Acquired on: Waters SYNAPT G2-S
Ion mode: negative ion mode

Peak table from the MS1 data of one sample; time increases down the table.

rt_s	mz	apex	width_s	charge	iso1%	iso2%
307	501.194	1.5e3	36	-	-	-
307	149.061	1.4e3	13	-	-	-
307	259.181	1.0e3	28	-	-	-
307	253.105	7.0e2	21	-	-	-
307	403.196	4.0e2	40	-	-	-
307	267.160	3.4e2	36	-	-	-
307	409.153	3.0e2	28	-	-	-
310	441.158	1.9e3	12	-	-	-
310	429.137	1.4e3	28	-	-	-
310	327.075	9.6e2	40	-	-	-
310	401.079	8.4e2	21	-	-	-
310	279.124	6.3e2	20	-	-	-
310	230.013	2.9e2	33	-	-	-
310	190.929	2.6e2	33	-	-	-
315	321.181	1.5e3	40	1	17	-
315	272.096	1.4e3	28	-	-	-
315	340.085	1.3e3	12	-	-	-
315	461.203	3.1e2	28	-	-	-
315	186.938	2.6e2	36	-	-	-
318	316.947	8.2e2	56	-	-	-
318	166.087	4.9e2	33	-	-	-
318	384.934	4.5e2	65	-	-	-
318	407.849	2.1e2	41	-	-	-
322	239.903	1.7e3	85	-	-	-
322	130.966	1.3e3	136	-	-	-
322	318.137	1.1e3	28	-	-	-
322	242.943	7.4e2	73	-	-	-
322	243.880	6.1e2	72	-	-	-
322	378.916	4.5e2	56	-	-	-
322	511.178	2.9e2	23	-	-	-
322	329.871	2.9e2	28	-	-	-
322	197.119	1.9e2	32	-	-	-
327	642.263	1.8e3	20	-	-	-
327	248.960	1.7e3	45	-	-	-
327	612.255	1.7e3	20	1	30	-
327	180.973	1.6e3	16	-	-	-
327	235.926	1.2e3	85	-	-	-
327	273.044	1.1e3	16	-	-	-
327	101.941	8.6e2	170	-	-	-
327	341.158	5.4e2	48	-	-	-
